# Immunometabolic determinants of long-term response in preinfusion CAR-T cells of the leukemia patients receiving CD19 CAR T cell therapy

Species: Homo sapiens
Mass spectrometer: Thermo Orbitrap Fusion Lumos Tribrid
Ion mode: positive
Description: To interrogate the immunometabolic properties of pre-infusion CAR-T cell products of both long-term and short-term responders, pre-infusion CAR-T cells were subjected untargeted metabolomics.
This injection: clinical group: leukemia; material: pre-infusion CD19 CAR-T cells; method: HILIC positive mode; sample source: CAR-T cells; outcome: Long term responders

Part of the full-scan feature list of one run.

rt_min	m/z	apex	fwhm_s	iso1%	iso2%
3.13	98.9841	1.2e5	17	-	-
3.16	182.1540	1.4e5	22	-	-
3.17	732.5532	1.0e6	12	45	-
3.17	786.5996	1.0e6	9	51	-
3.17	782.5686	7.8e5	9	-	-
3.17	784.5836	6.6e5	9	-	-
3.17	759.5722	4.6e5	11	-	-
3.17	706.5374	1.9e5	29	-	-
3.17	169.1084	1.8e5	18	-	-
3.17	756.5525	1.2e5	15	-	-
3.17	142.1226	1.1e5	33	-	-
3.18	128.1181	4.7e5	11	-	-
3.19	233.1510	1.1e5	20	-	-
3.20	704.5778	6.3e5	17	-	-
3.20	139.1229	5.4e5	111	-	-
3.21	537.8793	1.5e5	10	-	-
3.21	730.5378	1.3e5	23	-	-
3.21	258.2064	1.1e5	12	-	-
3.22	201.1134	1.9e5	5	-	-
3.22	165.9828	1.7e5	6	-	-
3.22	145.0761	1.7e5	8	-	-
3.22	133.0760	1.6e5	6	-	-
3.22	253.1192	1.6e5	14	-	-
3.22	205.1083	1.3e5	15	-	-
3.22	275.0947	1.1e5	3	-	-
3.22	134.0963	1.1e5	21	-	-
3.22	289.2566	1.1e5	5	-	-
3.22	109.0648	1.1e5	12	-	-
3.22	242.1148	1.0e5	15	-	-
3.23	88.0756	9.9e5	18	-	-
3.23	120.0808	7.2e5	29	-	-
3.23	114.0912	7.1e5	46	-	-
3.23	218.0924	2.2e5	14	-	-
3.23	202.2274	1.3e5	10	-	-
3.23	400.3422	1.3e5	25	-	-
3.23	153.1023	1.2e5	7	-	-
3.23	267.1590	1.2e5	18	-	-
3.24	123.0998	6.5e5	33	-	-
3.24	146.1539	1.9e5	50	-	-
3.27	721.5067	1.5e5	14	-	-
3.27	208.9986	1.3e5	35	-	-
3.27	768.5888	1.2e5	17	-	-
3.28	208.1695	1.3e5	28	-	-
3.28	410.3742	1.3e5	20	-	-
3.29	124.0939	1.6e5	4	-	-
3.30	100.0631	7.0e5	3	-	-
3.30	124.0815	2.3e5	8	-	-
3.31	151.0866	1.3e5	35	-	-
3.31	244.2636	1.3e5	26	-	-
3.31	318.1911	1.1e5	5	-	-
3.31	194.1035	1.1e5	3	-	-
3.31	245.1510	1.0e5	12	-	-
3.35	214.9875	8.9e5	3	-	-
3.35	139.0741	5.5e5	5	-	-
3.35	164.1011	3.7e5	5	-	-
3.35	98.0729	3.5e5	3	-	-
3.35	98.0474	3.5e5	7	-	-
3.35	149.0950	3.3e5	6	-	-
3.35	160.0744	1.9e5	9	-	-
3.35	146.0713	1.0e5	4	-	-
3.36	99.0745	1.2e6	3	-	-
3.36	137.0821	1.0e6	7	6	-
3.36	111.0916	9.8e5	6	-	-
3.36	175.0978	7.4e5	3	14	-
3.36	96.0681	7.3e5	3	-	-
3.36	135.0791	5.9e5	3	-	-
3.36	147.0665	3.0e5	5	-	-
3.36	72.0681	2.2e5	11	-	-
3.37	125.0839	4.8e5	12	-	-
3.37	83.0239	1.5e5	8	-	-
3.37	195.0877	1.1e5	8	-	-
3.37	174.0902	1.1e5	12	-	-
3.37	178.1340	1.0e5	15	-	-
3.38	125.0708	1.1e6	10	-	-
3.38	76.0393	1.0e6	5	-	-
3.38	86.0838	9.3e5	4	-	-
3.38	124.0905	4.2e5	5	-	-
3.38	124.0814	2.3e5	6	-	-
3.38	98.0746	2.1e5	8	-	-
3.38	734.5641	1.8e5	18	-	-
3.38	106.0776	1.0e5	4	-	-
3.39	186.2119	1.1e5	10	-	-
3.40	130.1589	8.9e5	7	-	-
3.42	137.1072	2.4e5	26	-	-
3.42	115.1229	2.2e5	42	-	-
3.42	127.0501	1.6e5	21	-	-
3.42	184.1122	1.5e5	11	-	-
3.42	202.2053	1.5e5	9	-	-
3.42	230.0041	1.2e5	3	-	-
3.42	112.0756	1.1e5	21	-	-
3.42	202.0887	1.1e5	15	-	-
3.47	136.0756	1.5e5	3	-	-
3.47	202.2275	1.2e5	9	-	-
3.47	258.2064	1.2e5	7	-	-
3.47	267.1591	1.2e5	20	-	-
3.47	400.3420	1.1e5	4	-	-
3.47	289.2569	1.1e5	16	-	-
3.47	435.1796	1.0e5	12	-	-
3.49	88.0756	8.4e5	9	8	-
3.49	120.0808	7.1e5	17	-	-
3.49	102.1277	4.1e5	64	-	-
3.49	364.1423	3.7e5	91	-	-
3.49	177.1386	1.5e5	38	-	-
3.49	290.1054	1.4e5	15	-	-
3.49	275.0945	1.3e5	3	-	-
3.49	336.2019	1.1e5	31	-	-
3.49	750.5433	1.1e5	9	-	-
3.49	423.2709	1.1e5	5	-	-
3.49	153.1386	1.1e5	22	-	-
3.49	156.1383	1.0e5	25	-	-
3.50	111.0805	1.6e5	2	-	-
3.50	318.1912	1.1e5	31	-	-
3.50	274.2741	1.1e5	18	-	-
3.50	396.3472	1.0e5	24	-	-
3.50	180.1018	1.0e5	41	-	-
3.51	95.0603	1.3e6	2	-	-
3.51	199.0974	1.0e5	5	-	-
3.52	96.0681	5.1e5	2	-	-
3.52	221.1034	1.9e5	4	-	-
3.52	83.0239	1.2e5	4	-	-
3.54	111.0916	9.6e5	11	-	-
3.54	251.1853	1.0e5	32	-	-
3.55	124.0919	2.6e5	13	-	-
3.55	214.1086	2.4e5	7	-	-
3.55	187.0977	1.6e5	4	-	-
3.55	106.0651	1.1e5	23	-	-
3.59	155.9742	3.2e5	2	-	-
3.59	197.0007	3.0e5	3	-	-
3.60	193.0065	1.6e5	6	-	-
3.60	147.0666	1.5e5	9	-	-
3.61	95.0603	9.7e5	3	-	-
3.61	191.0927	1.3e5	6	-	-
3.62	145.0972	9.8e5	18	-	-
3.62	126.1025	9.5e5	6	-	-
3.62	76.0393	8.5e5	3	-	-
3.62	86.0838	8.0e5	2	-	-
3.62	87.0552	7.1e5	113	-	-
3.62	158.0924	5.6e5	3	-	-
3.62	100.0630	4.1e5	3	-	-
3.63	111.0916	9.3e5	6	-	-
3.63	139.0977	1.9e5	7	-	-
3.64	100.0756	1.1e6	33	-	-
3.64	165.0908	1.1e5	49	-	-
3.65	282.2792	4.2e5	22	-	-
3.67	88.0756	9.1e5	5	-	-
3.67	120.0808	7.8e5	16	-	-
3.67	123.0801	4.6e5	8	-	-
3.67	300.2899	2.9e5	18	-	-
3.67	701.5587	1.8e5	20	-	-
3.67	251.1641	1.1e5	5	-	-
3.67	722.5097	1.1e5	9	-	-
3.69	99.0745	7.0e5	2	-	-
3.69	124.0926	2.3e5	8	-	-
3.69	127.0977	1.1e5	20	-	-
3.69	121.0842	1.1e5	9	-	-
3.70	88.0756	9.1e5	15	-	-
3.70	156.1131	7.1e5	23	-	-
3.70	88.0505	4.9e5	13	-	-
3.70	105.0658	1.5e5	13	-	-
3.70	89.0709	1.3e5	24	-	-
3.70	202.0887	1.2e5	9	-	-
3.70	186.2315	1.2e5	6	-	-
3.70	200.1281	1.1e5	8	-	-
3.70	106.0651	1.1e5	8	-	-
3.71	138.1025	5.2e5	6	-	-
3.71	96.0681	4.8e5	3	-	-
3.71	165.1134	3.1e5	7	-	-
3.71	281.0769	1.0e5	11	-	-
3.73	114.1025	2.8e5	79	-	-
3.74	187.0976	1.0e5	6	-	-
3.75	612.1826	1.2e5	16	-	-
3.78	214.9875	1.3e6	2	-	-
3.78	197.0008	1.2e6	2	-	-
3.78	175.0978	3.9e5	4	-	-
3.78	76.0393	3.7e5	3	-	-
3.78	148.0869	3.2e5	4	-	-
3.78	74.0600	3.1e5	13	-	-
3.78	232.9982	2.2e5	20	-	-
3.80	675.5437	2.2e5	15	-	-
3.80	403.4259	1.3e5	8	-	-
3.81	123.0803	3.8e5	3	-	-
3.81	170.1287	1.8e5	57	-	-
3.81	410.3742	1.0e5	6	-	-
3.82	124.0523	4.5e5	4	-	-
3.82	194.9973	3.5e5	57	-	-
3.82	377.2282	1.0e5	7	-	-
3.83	122.0811	2.4e5	57	-	-
3.83	250.9879	1.5e5	14	-	-
3.88	124.0523	3.5e5	6	-	-
3.88	113.1072	5.4e5	4	-	-
3.89	137.0456	6.1e5	3	-	-
3.90	112.0868	8.7e5	3	-	-
3.90	229.1195	1.2e5	6	-	-
3.91	123.0802	4.3e5	7	-	-
3.92	766.5743	4.7e5	13	-	-
3.92	792.5900	2.4e5	6	48	-
3.93	178.2863	2.4e5	2	-	-
3.94	119.0814	8.4e5	2	-	-
3.94	137.0821	7.9e5	2	-	-
3.94	95.0603	7.5e5	2	-	-
3.94	113.1072	5.3e5	6	-	-
3.94	99.0681	5.1e5	2	-	-
3.94	158.0923	5.0e5	2	-	-
3.94	76.0392	4.6e5	3	-	-
3.94	96.0681	4.4e5	3	-	-
3.94	96.0556	4.3e5	2	-	-
3.94	179.0928	4.0e5	4	-	-
3.94	167.0927	3.9e5	4	-	-
3.94	161.0821	3.9e5	4	-	-
3.94	121.0635	3.3e5	2	-	-
3.94	178.1087	3.1e5	4	-	-
3.94	97.0634	3.0e5	3	-	-
3.94	100.0630	2.9e5	3	-	-
3.94	135.0793	2.6e5	4	-	-
3.94	165.0770	2.3e5	8	-	-
3.94	166.1086	1.6e5	8	-	-
3.94	220.1193	1.5e5	4	-	-
3.94	177.1134	1.4e5	16	-	-
3.94	111.0798	1.4e5	7	-	-
3.94	100.0392	1.4e5	10	-	-
3.94	82.0525	1.2e5	8	-	-
3.97	124.0522	3.9e5	3	-	-
3.98	123.0800	4.4e5	3	-	-
3.98	97.0647	1.9e5	22	-	-
3.98	111.0799	1.3e5	4	-	-
3.99	110.0712	1.2e6	4	-	-
3.99	140.0817	1.0e6	5	-	-
3.99	137.0820	5.2e5	2	-	-
3.99	86.0793	4.7e5	2	-	-
3.99	76.0392	3.8e5	2	-	-
3.99	98.0729	3.6e5	6	-	-
3.99	158.0924	3.0e5	2	-	-
3.99	167.0926	2.3e5	4	-	-
3.99	165.0770	1.6e5	5	-	-
3.99	197.1034	1.5e5	5	-	-
4.00	96.0555	2.7e5	2	-	-
4.01	794.6054	5.5e5	17	53	-
4.01	178.2863	2.5e5	4	-	-
4.01	767.5776	2.4e5	11	-	-
4.01	74.0964	1.1e6	4	-	-
4.01	124.0523	3.7e5	8	-	-
4.01	123.0803	3.1e5	2	-	-
4.02	137.0820	4.2e5	4	-	-
4.06	123.0802	3.9e5	3	-	-
4.06	286.0729	3.3e5	22	-	-
4.06	160.1331	2.6e5	17	-	-
4.06	796.6199	2.5e5	19	58	-
4.08	137.0820	7.4e5	4	-	-
4.08	99.0681	5.0e5	4	-	-
4.08	179.0927	4.0e5	4	-	-
4.08	161.0821	3.6e5	6	-	-
4.08	96.0681	3.1e5	7	-	-
4.08	100.0630	2.4e5	6	-	-
4.08	135.0793	2.3e5	2	-	-
4.08	139.0977	1.7e5	6	-	-
4.08	221.1034	1.3e5	5	-	-
4.08	111.0796	1.3e5	7	-	-
4.08	116.1433	1.1e5	9	-	-
4.10	110.0712	1.1e6	5	-	-
4.10	123.0802	3.1e5	3	-	-
4.10	125.0841	1.5e5	6	-	-
4.11	188.0930	1.1e5	9	-	-
4.11	229.1197	1.1e5	6	-	-
4.12	83.0603	1.1e6	4	-	-
4.12	99.0552	1.0e6	5	-	-
4.12	796.5835	1.6e5	10	50	-
4.13	115.0865	9.7e5	4	-	-
4.13	768.5897	6.0e5	11	45	-
4.16	178.2840	4.6e5	4	-	-
4.16	119.0814	3.9e5	3	-	-
4.16	128.1182	3.2e5	5	-	-
4.16	151.0975	2.9e5	3	-	-
4.16	770.6031	1.3e5	13	-	-
4.17	100.0756	6.2e5	7	-	-
4.17	780.5534	2.6e5	13	51	-
4.19	99.0745	8.3e5	3	-	-
4.19	115.0865	7.5e5	3	-	-
4.20	101.0708	9.8e5	3	-	-
4.20	138.0490	9.2e5	9	-	-
4.20	798.5986	1.3e5	10	62	-
4.22	178.2844	5.8e5	4	-	-
4.22	137.0483	1.9e5	8	-	-
4.22	202.2274	1.0e5	16	-	-
4.23	81.0446	9.5e5	5	-	-
4.24	138.0490	1.0e6	2	-	-
4.25	125.1073	9.7e5	29	-	-
4.25	115.0865	7.1e5	4	-	-
4.25	113.1072	6.0e5	7	-	-
4.25	774.5997	4.4e5	7	41	-
4.25	184.0734	2.7e5	20	-	-
4.25	141.9833	2.2e5	78	-	-
4.25	744.5902	1.8e5	14	-	-
4.25	716.5587	1.6e5	15	-	-
4.25	87.3996	1.1e5	12	-	-
4.26	128.1182	3.0e5	3	-	-
4.27	204.9948	4.2e5	34	-	-
4.27	772.5845	3.7e5	10	66	-
4.27	757.5569	2.3e5	8	-	-
4.27	754.5368	1.2e5	14	56	-
4.28	138.0490	1.1e6	8	-	-
4.28	178.2832	5.4e5	4	-	-
4.28	165.9653	3.2e5	31	-	-
4.28	167.9640	2.1e5	31	-	-
4.28	162.9688	1.3e5	22	-	-
4.28	776.5581	1.1e5	9	-	-
4.30	746.5690	8.7e5	10	41	14
4.30	730.5382	6.9e5	10	39	-
4.30	756.5533	5.1e5	9	-	-
4.30	84.5090	3.8e5	8	-	-
4.30	206.9918	2.2e5	34	-	-
4.30	721.5068	1.8e5	15	-	-
4.30	137.0520	1.6e5	3	-	-
4.30	170.1651	1.6e5	17	-	-
4.30	84.6205	1.5e5	8	-	-
4.30	778.5739	1.2e5	7	-	-
4.30	712.5271	1.1e5	7	-	-
4.30	750.5427	5.0e5	10	48	-
4.30	746.6062	5.0e5	11	58	-
4.30	123.0804	3.9e5	24	-	-
4.30	124.0523	3.8e5	38	-	-
4.30	752.5579	3.5e5	10	57	-
4.30	199.9991	3.3e5	27	-	-
4.30	84.5107	1.9e5	8	-	-
4.30	208.9906	1.8e5	20	-	-
4.30	186.9931	1.7e5	30	-	-
4.30	158.9724	1.5e5	26	-	-
4.30	137.0517	1.5e5	12	-	-
4.32	101.0709	8.8e5	3	-	-
4.32	228.0197	7.1e5	51	-	-
4.32	718.5743	3.8e5	10	39	-
4.32	748.5270	2.4e5	6	60	-
4.32	790.6155	1.3e5	17	-	-
4.32	137.0395	1.2e5	12	-	-
4.33	610.1840	2.5e5	150	-	-
4.33	415.1534	1.1e5	24	-	-
4.34	83.0603	1.1e6	15	-	-
4.34	99.0552	6.9e5	18	-	-
4.34	137.0820	6.5e5	3	-	-
4.34	113.1072	6.4e5	4	9	-
4.34	163.0977	6.1e5	3	-	-
4.34	122.0712	5.7e5	4	-	-
4.34	140.0817	4.2e5	5	-	-
4.34	112.0868	4.0e5	4	-	-
4.34	99.0682	4.0e5	4	-	-
4.34	202.1084	2.9e5	3	-	-
4.34	179.0928	2.8e5	3	-	-
4.34	161.0821	2.4e5	2	-	-
4.34	96.0555	2.4e5	3	-	-
4.34	96.0681	2.2e5	4	-	-
4.34	178.1088	1.5e5	4	-	-
4.34	138.1025	1.5e5	4	-	-
4.34	111.0802	1.2e5	7	-	-
4.35	724.5275	8.7e5	7	41	15
4.35	718.5378	1.8e5	9	37	-
4.35	81.3945	1.0e5	9	-	-
4.36	163.9683	5.3e5	32	-	-
4.36	432.2803	1.0e5	22	-	-
4.37	110.0712	5.0e5	5	-	-
4.37	119.0815	3.1e5	2	-	-
4.38	98.0748	1.3e5	3	-	-
4.39	690.5431	1.2e5	11	-	-
4.39	790.5378	1.1e5	8	-	-
4.40	704.5222	3.7e5	7	35	-
4.40	794.5675	1.9e5	7	55	-
4.40	792.5527	1.8e5	7	54	-
4.40	720.5524	1.3e5	8	-	-
4.42	139.9878	6.2e5	63	-	-
4.42	766.5371	3.6e5	6	50	-
4.42	178.2860	2.9e5	6	-	-
4.42	202.2262	1.2e5	14	-	-
4.42	188.2284	1.1e5	15	-	-
4.43	83.0603	8.1e5	4	-	-
4.43	167.9863	2.1e5	30	-	-
4.43	706.5377	1.2e6	6	46	11
4.43	131.1178	5.5e5	9	-	-
4.43	796.5827	1.1e5	5	-	-
4.44	207.0174	9.5e5	41	-	-
4.44	193.0019	8.9e5	35	-	-
4.44	768.5524	6.5e5	6	52	24
4.44	165.9908	5.4e5	30	-	-
4.44	118.0862	5.3e5	31	-	-
4.44	214.2529	5.1e5	17	-	-
4.44	256.2999	4.9e5	12	16	-
4.44	209.0129	3.8e5	23	-	-
4.44	97.0647	1.7e5	6	-	-
4.44	764.5218	1.6e5	4	43	-
4.44	664.5277	1.5e5	6	-	-
4.45	740.5219	1.2e5	6	76	-
4.46	403.4259	6.6e5	7	31	-
4.46	678.5064	1.3e5	6	-	-
4.47	163.0977	2.7e5	4	-	-
4.47	186.2297	1.1e5	10	-	-
4.49	101.0709	6.3e5	13	6	-
4.50	142.1590	5.3e5	20	-	-
4.50	200.2009	2.6e5	20	-	-
4.50	744.5534	2.6e5	5	53	-
4.50	178.9862	2.3e5	23	-	-
4.50	87.0440	1.8e5	18	-	-
4.50	224.1758	1.3e5	21	-	-
4.50	742.5371	1.3e5	6	61	-
